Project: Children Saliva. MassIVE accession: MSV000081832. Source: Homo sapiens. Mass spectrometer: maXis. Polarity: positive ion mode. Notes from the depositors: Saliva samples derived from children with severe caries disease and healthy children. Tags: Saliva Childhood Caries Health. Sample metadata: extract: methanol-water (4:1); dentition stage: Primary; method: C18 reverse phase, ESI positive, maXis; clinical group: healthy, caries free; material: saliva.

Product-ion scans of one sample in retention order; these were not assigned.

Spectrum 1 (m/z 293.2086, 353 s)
95.079;8%,
165.096;13%,
206.095;8%,
257.226;7%,
264.896;7%,
277.173;9%,
277.226;8%,
291.217;2%,
293.206;100%

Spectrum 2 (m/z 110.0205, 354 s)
87.002;8%,
90.005;100%

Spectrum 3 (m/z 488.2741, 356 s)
155.121;8%,
163.072;10%,
177.088;99%,
207.098;73%,
208.102;10%,
209.110;8%,
239.125;11%,
253.141;61%,
254.141;17%,
266.116;10%,
269.135;16%,
283.150;100%,
284.153;26%,
285.167;16%,
286.169;15%,
315.178;21%,
317.205;7%,
342.166;8%,
345.187;11%,
359.208;42%,
401.192;11%,
402.714;8%

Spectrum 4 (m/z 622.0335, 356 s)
181.023;12%,
223.941;9%,
245.935;8%,
250.980;7%,
274.936;14%,
289.964;7%,
331.020;8%,
357.037;8%,
363.252;7%,
391.978;9%,
415.981;7%,
445.983;7%,
455.985;13%,
477.982;10%,
514.069;7%,
528.457;7%,
540.004;13%,
558.026;7%,
584.036;8%,
602.087;7%,
613.875;7%,
622.036;100%

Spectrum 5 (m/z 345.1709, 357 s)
88.039;11%,
123.079;9%,
133.929;11%,
158.969;8%,
163.074;18%,
194.968;10%,
209.173;13%,
217.194;6%,
219.223;8%,
243.895;6%,
250.217;9%,
259.249;13%,
265.239;8%,
276.967;10%,
280.881;8%,
284.942;8%,
286.939;7%,
307.240;8%,
325.279;6%,
326.935;6%,
343.264;29%,
345.170;100%

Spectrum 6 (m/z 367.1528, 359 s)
97.029;17%,
187.984;9%,
198.967;10%,
227.126;14%,
245.093;13%,
255.141;10%,
307.260;10%,
309.179;27%,
310.168;11%,
345.215;11%,
365.136;100%,
365.190;10%,
367.150;82%

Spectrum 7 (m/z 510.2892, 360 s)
177.088;65%,
178.090;5%,
207.099;76%,
208.097;11%,
219.168;3%,
223.000;4%,
228.121;3%,
237.106;8%,
253.145;17%,
283.152;100%,
284.152;6%,
285.156;4%,
301.160;6%,
329.194;8%,
330.144;3%,
359.203;36%,
360.203;10%,
364.689;4%,
377.219;9%,
441.235;3%,
485.267;3%,
491.262;3%

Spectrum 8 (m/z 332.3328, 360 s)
97.068;53%,
124.083;44%,
125.097;32%,
163.074;33%,
185.052;6%,
231.112;5%,
240.265;100%,
279.185;8%,
291.926;40%,
330.202;32%

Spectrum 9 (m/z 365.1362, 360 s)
101.059;36%,
165.082;4%,
207.135;6%,
209.056;22%,
278.990;10%,
287.916;26%,
295.184;16%,
295.246;6%,
317.194;20%,
322.866;17%,
323.140;22%,
326.348;26%,
336.894;17%,
342.163;23%,
345.177;31%,
345.215;4%,
359.258;20%,
363.087;20%,
363.211;30%,
365.137;100%

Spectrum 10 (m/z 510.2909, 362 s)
110.072;7%,
128.061;7%,
169.042;7%,
177.088;89%,
181.895;10%,
191.104;7%,
207.095;100%,
219.156;7%,
253.138;23%,
283.150;98%,
284.156;10%,
286.155;7%,
314.166;8%,
342.103;6%,
359.200;63%,
360.200;8%,
372.674;8%,
387.210;6%,
440.238;8%,
442.238;9%,
447.361;7%,
461.123;8%

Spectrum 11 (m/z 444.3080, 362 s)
95.081;6%,
119.088;8%,
145.124;4%,
175.132;7%,
192.943;5%,
199.071;6%,
199.115;7%,
200.079;6%,
255.134;8%,
299.161;27%,
301.834;4%,
317.239;8%,
335.217;7%,
360.855;6%,
399.199;12%,
399.253;100%,
400.256;20%,
404.127;6%,
411.111;6%,
421.183;5%,
427.313;7%,
442.299;8%

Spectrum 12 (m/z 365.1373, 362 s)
167.974;74%,
194.967;46%,
197.899;38%,
309.261;47%,
317.704;21%,
319.261;65%,
323.905;42%,
347.270;68%,
360.851;30%,
363.059;65%,
363.260;100%

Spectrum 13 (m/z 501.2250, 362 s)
83.022;14%,
101.070;11%,
117.091;12%,
164.974;13%,
177.091;18%,
193.094;12%,
207.096;29%,
227.041;9%,
234.018;10%,
299.153;10%,
333.034;27%,
334.037;9%,
349.122;9%,
359.192;9%,
399.250;12%,
421.169;12%,
438.750;10%,
441.324;12%,
487.125;9%,
488.568;2%,
501.226;100%

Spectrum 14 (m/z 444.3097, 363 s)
115.077;7%,
143.010;6%,
181.064;9%,
199.076;11%,
261.104;7%,
262.984;5%,
292.232;4%,
293.903;5%,
299.161;15%,
342.177;4%,
367.159;4%,
379.134;4%,
380.141;7%,
383.254;7%,
399.251;100%,
400.254;33%,
401.250;6%,
402.196;6%,
404.287;5%,
419.276;4%

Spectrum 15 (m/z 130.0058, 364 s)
98.510;40%,
130.009;100%

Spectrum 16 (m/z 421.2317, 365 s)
177.084;27%,
184.074;34%,
235.166;20%,
319.143;17%,
321.135;22%,
335.161;18%,
340.421;19%,
345.190;5%,
356.218;25%,
357.235;19%,
418.870;22%,
419.395;14%,
421.232;100%

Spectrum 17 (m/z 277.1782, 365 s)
91.052;25%,
194.856;21%,
231.093;25%,
234.962;22%,
234.995;15%,
252.870;12%,
252.923;23%,
274.203;17%,
275.154;17%,
277.175;100%

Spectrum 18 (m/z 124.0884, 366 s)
122.960;15%,
123.053;14%,
123.078;12%,
124.036;17%,
124.086;100%

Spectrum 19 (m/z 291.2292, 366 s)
107.034;11%,
161.052;5%,
195.134;7%,
219.036;6%,
269.928;4%,
273.187;6%,
275.265;8%,
291.226;100%

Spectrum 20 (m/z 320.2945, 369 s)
82.943;9%,
121.003;10%,
202.126;10%,
209.156;2%,
238.834;5%,
239.129;7%,
253.878;6%,
275.010;4%,
277.094;4%,
277.211;9%,
281.000;9%,
287.871;7%,
304.225;5%,
318.298;7%,
320.291;100%

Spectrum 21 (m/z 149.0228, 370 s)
108.963;11%,
121.024;8%,
149.022;100%

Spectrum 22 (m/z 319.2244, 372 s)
85.063;16%,
152.102;14%,
220.104;22%,
220.148;6%,
221.114;10%,
225.229;17%,
234.112;13%,
238.101;12%,
239.122;7%,
257.135;22%,
257.200;12%,
258.145;11%,
279.184;4%,
279.213;3%,
299.204;13%,
302.185;17%,
303.140;20%,
317.202;16%,
319.227;100%

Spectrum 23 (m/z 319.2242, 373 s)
200.887;8%,
256.993;7%,
264.230;7%,
275.149;10%,
280.156;6%,
303.222;5%,
317.188;7%,
319.221;100%

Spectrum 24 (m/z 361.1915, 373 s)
95.085;43%,
133.030;39%,
136.049;26%,
159.073;36%,
228.883;23%,
239.128;49%,
257.140;28%,
269.142;27%,
275.144;33%,
275.168;32%,
276.152;30%,
278.234;24%,
280.145;33%,
298.162;24%,
300.106;23%,
301.142;100%,
301.189;23%,
318.153;23%,
318.177;22%,
336.656;32%,
337.170;48%,
342.122;30%

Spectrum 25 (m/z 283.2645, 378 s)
97.100;17%,
101.061;14%,
111.078;48%,
123.121;13%,
125.134;39%,
127.150;16%,
129.126;15%,
137.132;26%,
151.158;19%,
168.147;16%,
177.159;18%,
191.184;14%,
195.169;28%,
199.168;20%,
203.094;15%,
223.240;16%,
244.971;14%,
247.237;37%,
248.245;14%,
254.896;16%,
265.250;100%,
266.253;18%

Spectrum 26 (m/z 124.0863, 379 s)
97.073;12%,
124.088;100%

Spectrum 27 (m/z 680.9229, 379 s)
117.090;47%,
118.095;62%,
132.985;44%,
144.072;59%,
211.139;48%,
230.153;51%,
260.986;45%,
265.170;65%,
273.221;48%,
283.153;100%,
325.157;48%,
369.129;52%,
379.287;42%,
395.729;46%,
407.207;54%,
544.843;43%,
606.367;43%,
613.249;43%,
640.354;47%,
678.439;90%,
678.958;65%,
680.914;97%

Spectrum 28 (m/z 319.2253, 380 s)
156.954;7%,
193.124;8%,
225.829;5%,
233.152;4%,
277.177;5%,
279.075;4%,
283.263;3%,
286.025;6%,
303.194;9%,
319.223;100%

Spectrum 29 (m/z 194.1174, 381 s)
123.967;19%,
125.057;12%,
135.041;15%,
176.122;18%,
194.115;100%

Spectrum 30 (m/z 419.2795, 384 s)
184.996;6%,
217.995;5%,
252.929;8%,
293.142;13%,
341.193;5%,
382.250;6%,
383.285;7%,
395.182;5%,
399.252;5%,
419.279;100%

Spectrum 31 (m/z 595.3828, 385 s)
89.053;13%,
175.003;10%,
191.031;9%,
212.040;7%,
243.118;8%,
259.183;5%,
299.063;7%,
320.866;8%,
327.186;5%,
327.216;6%,
328.189;6%,
345.223;6%,
347.176;7%,
358.798;7%,
377.176;8%,
400.872;9%,
480.264;10%,
509.255;6%,
525.701;10%,
575.335;7%,
593.373;6%,
595.389;100%

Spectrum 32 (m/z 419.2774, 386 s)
113.071;9%,
127.146;7%,
146.959;8%,
161.064;7%,
165.070;7%,
255.133;7%,
290.179;6%,
311.125;6%,
315.047;9%,
315.231;8%,
321.211;8%,
335.177;6%,
341.266;19%,
363.140;6%,
379.134;6%,
379.171;7%,
381.307;7%,
395.174;7%,
401.276;6%,
402.271;6%,
417.298;8%,
419.274;100%

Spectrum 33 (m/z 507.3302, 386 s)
80.946;8%,
82.943;7%,
191.040;8%,
205.013;6%,
207.002;6%,
228.117;9%,
283.142;5%,
319.218;4%,
371.178;10%,
421.198;8%,
427.142;6%,
427.813;11%,
434.232;3%,
440.155;5%,
443.106;5%,
459.262;8%,
459.853;4%,
465.174;11%,
468.140;8%,
489.036;9%,
505.119;4%,
507.330;100%

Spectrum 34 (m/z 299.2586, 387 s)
95.086;37%,
97.103;32%,
105.073;32%,
125.135;36%,
155.141;26%,
162.134;37%,
169.160;34%,
177.162;33%,
183.136;30%,
207.175;26%,
208.209;25%,
211.167;27%,
217.021;33%,
220.217;37%,
225.192;26%,
254.252;63%,
257.245;35%,
263.231;49%,
264.241;30%,
279.229;100%,
281.255;95%,
282.248;73%

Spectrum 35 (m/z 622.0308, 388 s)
204.977;8%,
207.095;8%,
232.918;7%,
265.933;12%,
279.230;11%,
299.251;8%,
301.108;12%,
309.938;8%,
311.940;8%,
319.222;16%,
321.238;48%,
322.253;16%,
322.881;7%,
327.202;14%,
328.204;13%,
339.203;8%,
352.946;25%,
366.212;13%,
368.201;7%,
494.011;10%,
587.185;7%,
622.026;100%

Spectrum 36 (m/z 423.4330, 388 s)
99.048;44%,
130.007;43%,
144.965;31%,
167.055;37%,
174.115;32%,
223.001;34%,
237.039;31%,
237.082;26%,
267.263;29%,
325.210;33%,
337.208;42%,
343.226;36%,
350.349;26%,
355.268;38%,
366.212;29%,
382.211;37%,
395.157;36%,
403.277;35%,
405.268;49%,
407.311;36%,
421.221;31%,
423.438;100%

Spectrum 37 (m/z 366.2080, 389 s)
161.026;5%,
218.239;5%,
249.169;5%,
263.201;6%,
273.100;6%,
312.167;15%,
313.178;66%,
315.177;4%,
321.264;6%,
327.198;4%,
333.244;5%,
345.219;7%,
346.202;5%,
348.227;6%,
349.271;6%,
353.173;3%,
354.212;4%,
359.240;6%,
364.261;5%,
366.204;100%

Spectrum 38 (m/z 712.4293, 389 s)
128.996;9%,
213.040;8%,
222.955;6%,
305.244;5%,
309.280;8%,
312.169;14%,
313.175;10%,
314.175;6%,
321.258;6%,
326.149;6%,
339.161;6%,
351.152;5%,
355.210;5%,
366.213;11%,
369.208;100%,
369.253;5%,
370.210;13%,
371.201;10%,
377.103;6%,
394.960;6%,
400.229;5%,
536.239;6%

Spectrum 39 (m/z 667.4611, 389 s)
101.051;9%,
123.118;6%,
128.994;5%,
209.115;5%,
227.918;6%,
261.130;7%,
263.208;7%,
312.172;13%,
313.172;11%,
319.183;7%,
321.241;11%,
325.287;7%,
339.150;5%,
366.209;31%,
367.209;12%,
368.205;9%,
369.157;7%,
369.207;100%,
370.211;18%,
371.206;6%,
622.030;10%,
665.267;5%

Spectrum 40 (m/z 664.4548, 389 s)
165.116;17%,
194.117;20%,
210.117;16%,
263.203;16%,
275.108;15%,
313.177;34%,
314.186;21%,
319.227;24%,
321.245;27%,
325.241;34%,
339.181;16%,
340.322;15%,
355.130;20%,
361.285;15%,
366.151;14%,
366.203;67%,
367.211;33%,
369.205;100%,
370.209;18%,
381.205;14%,
388.082;13%,
624.476;15%

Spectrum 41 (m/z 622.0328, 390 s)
87.044;3%,
107.088;4%,
248.914;8%,
263.946;3%,
287.942;4%,
300.153;3%,
320.237;3%,
321.241;10%,
322.238;9%,
337.214;3%,
340.161;3%,
347.035;3%,
347.250;3%,
373.966;4%,
393.968;3%,
395.972;3%,
406.277;3%,
456.005;6%,
540.003;10%,
579.377;3%,
620.437;3%,
622.030;100%

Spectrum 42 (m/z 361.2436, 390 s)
85.103;76%,
103.026;46%,
123.013;44%,
169.122;72%,
172.036;42%,
178.088;46%,
180.140;49%,
187.073;49%,
199.169;68%,
221.229;41%,
225.231;44%,
246.140;39%,
281.291;54%,
288.118;47%,
296.246;46%,
299.277;64%,
300.270;100%,
301.279;41%,
321.210;56%,
321.248;40%,
322.258;65%,
344.226;44%

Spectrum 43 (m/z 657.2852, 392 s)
212.028;4%,
242.043;3%,
251.018;4%,
268.042;11%,
286.054;39%,
287.052;8%,
339.158;11%,
340.156;5%,
454.241;100%,
455.247;23%,
456.235;6%,
655.330;6%

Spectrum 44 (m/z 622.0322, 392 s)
206.970;4%,
228.907;4%,
243.942;4%,
269.931;6%,
283.149;4%,
311.946;10%,
312.212;5%,
321.236;26%,
322.235;5%,
324.203;4%,
326.266;5%,
333.944;4%,
346.229;4%,
397.238;6%,
427.309;6%,
473.160;4%,
473.795;4%,
478.586;4%,
540.012;6%,
619.422;6%,
620.376;6%,
622.031;100%

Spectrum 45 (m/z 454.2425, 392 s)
101.068;11%,
136.923;25%,
212.011;14%,
212.070;11%,
256.932;11%,
268.041;17%,
277.879;11%,
286.057;42%,
333.141;10%,
339.157;21%,
352.172;13%,
363.961;16%,
369.164;30%,
377.217;11%,
392.177;27%,
405.188;12%,
410.192;13%,
412.179;17%,
452.312;11%,
452.355;12%,
452.379;9%,
454.242;100%

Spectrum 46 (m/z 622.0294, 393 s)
115.073;7%,
123.078;6%,
267.944;18%,
274.935;6%,
288.934;7%,
289.941;5%,
293.062;7%,
309.189;6%,
321.238;34%,
322.244;8%,
332.960;6%,
337.231;8%,
339.155;8%,
353.944;5%,
454.004;5%,
455.990;6%,
477.904;5%,
539.992;11%,
558.017;6%,
619.503;5%,
620.419;5%,
622.035;100%

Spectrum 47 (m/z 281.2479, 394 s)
81.072;24%,
83.084;28%,
93.066;22%,
95.087;56%,
97.103;44%,
106.071;20%,
109.100;74%,
111.117;22%,
123.114;55%,
137.094;22%,
141.098;22%,
141.125;50%,
151.117;21%,
157.118;22%,
189.155;18%,
245.233;46%,
247.239;22%,
253.250;100%,
256.965;21%,
263.228;22%,
264.245;20%,
281.250;53%

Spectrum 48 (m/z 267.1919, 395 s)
95.084;12%,
111.116;15%,
113.126;8%,
114.136;17%,
127.148;18%,
176.125;16%,
178.966;11%,
208.091;6%,
209.218;8%,
212.137;15%,
262.972;15%,
265.209;8%,
267.192;100%

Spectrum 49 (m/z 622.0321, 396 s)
182.011;7%,
209.076;5%,
227.921;6%,
268.996;9%,
270.946;9%,
277.142;6%,
291.936;9%,
321.243;24%,
323.226;18%,
341.206;10%,
342.210;7%,
363.224;8%,
391.981;5%,
397.165;6%,
407.244;6%,
455.994;5%,
479.020;6%,
524.802;6%,
619.439;15%,
620.298;6%,
620.349;8%,
622.031;100%

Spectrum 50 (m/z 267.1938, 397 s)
95.086;12%,
96.998;16%,
111.115;7%,
123.114;12%,
137.132;15%,
161.129;13%,
179.025;8%,
185.194;4%,
191.191;16%,
203.191;13%,
214.804;11%,
226.255;9%,
227.202;16%,
244.943;10%,
267.190;100%

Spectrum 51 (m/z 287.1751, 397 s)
167.857;9%,
171.011;3%,
180.910;9%,
181.189;7%,
193.130;18%,
199.178;13%,
231.009;10%,
239.107;13%,
245.879;7%,
252.237;12%,
269.225;12%,
285.205;12%,
285.272;10%,
287.173;100%

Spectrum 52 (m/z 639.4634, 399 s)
110.068;22%,
117.092;30%,
222.141;22%,
321.240;19%,
322.237;41%,
339.266;20%,
341.218;100%,
341.257;36%,
341.333;21%,
342.211;43%,
344.237;36%,
357.215;28%,
365.763;20%,
396.895;25%,
409.985;24%,
458.679;23%,
517.434;29%,
555.216;20%,
587.134;34%,
596.015;19%,
636.401;20%,
637.476;32%

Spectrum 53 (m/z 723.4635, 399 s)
317.196;8%,
321.223;8%,
321.247;8%,
343.222;6%,
345.138;6%,
346.785;6%,
365.190;6%,
369.148;7%,
382.310;8%,
390.966;6%,
399.286;6%,
407.330;9%,
411.284;7%,
412.833;6%,
422.327;8%,
425.152;11%,
425.215;100%,
426.222;18%,
475.230;7%,
477.091;6%,
493.134;6%,
701.686;6%

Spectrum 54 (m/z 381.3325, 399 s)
121.011;9%,
127.033;9%,
141.967;10%,
161.025;7%,
161.131;6%,
191.186;5%,
195.123;12%,
244.041;8%,
329.038;4%,
341.225;9%,
342.211;5%,
343.218;5%,
346.241;6%,
348.290;6%,
357.139;7%,
361.241;8%,
363.314;15%,
364.221;6%,
371.879;6%,
379.326;5%,
379.364;2%,
381.328;100%

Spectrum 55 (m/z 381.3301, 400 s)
177.037;18%,
207.174;13%,
208.978;12%,
211.130;7%,
224.208;14%,
225.954;6%,
322.234;10%,
323.124;11%,
324.042;3%,
324.265;4%,
327.257;10%,
343.181;11%,
357.168;7%,
364.327;11%,
379.232;3%,
379.290;14%,
379.681;4%,
379.822;4%,
381.330;100%

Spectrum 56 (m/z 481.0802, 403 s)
135.062;100%,
153.073;35%,
184.889;19%,
197.076;35%,
209.122;18%,
215.087;29%,
342.989;24%,
344.982;43%,
345.973;24%,
362.981;34%,
386.991;23%,
405.007;50%,
406.009;34%,
421.041;20%,
422.051;43%,
423.037;41%,
424.048;20%,
433.186;24%,
443.201;21%,
449.007;25%,
465.039;41%,
481.078;38%

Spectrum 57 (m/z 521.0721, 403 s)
115.035;28%,
169.199;34%,
180.931;31%,
185.082;38%,
213.101;31%,
233.113;24%,
248.979;33%,
261.113;25%,
281.209;71%,
291.235;20%,
319.235;24%,
321.161;25%,
345.962;21%,
349.105;39%,
381.256;30%,
405.075;22%,
406.067;21%,
430.801;24%,
468.325;28%,
483.081;25%,
484.096;21%,
521.075;100%

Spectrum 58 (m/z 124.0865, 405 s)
116.321;8%,
124.085;100%

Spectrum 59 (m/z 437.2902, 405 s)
96.087;46%,
163.054;56%,
165.164;69%,
191.077;78%,
197.060;32%,
214.916;37%,
233.076;77%,
251.093;38%,
253.086;67%,
259.111;32%,
261.143;50%,
268.997;100%,
278.897;35%,
307.195;47%,
324.806;51%,
335.126;31%,
355.778;42%,
395.135;85%,
397.221;31%,
419.283;56%,
421.357;40%,
435.220;38%

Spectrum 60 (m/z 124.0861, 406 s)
123.059;17%,
123.116;13%,
124.085;100%

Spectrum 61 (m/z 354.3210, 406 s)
82.024;32%,
101.042;28%,
115.056;39%,
122.069;28%,
139.143;26%,
209.153;20%,
219.209;15%,
239.021;30%,
263.199;16%,
264.200;40%,
295.278;29%,
311.266;21%,
312.169;38%,
313.287;39%,
314.291;47%,
331.303;100%,
332.306;29%,
334.312;19%,
335.232;17%,
352.176;27%,
352.356;16%,
354.317;89%

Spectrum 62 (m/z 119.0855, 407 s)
91.053;48%,
119.085;100%

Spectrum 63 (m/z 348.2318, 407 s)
119.085;100%,
120.094;35%,
186.080;12%,
218.082;10%,
233.239;16%,
271.147;6%,
287.236;8%,
303.232;27%,
304.235;15%,
308.237;11%,
319.178;12%,
328.273;14%,
329.171;5%,
346.187;17%,
346.349;4%
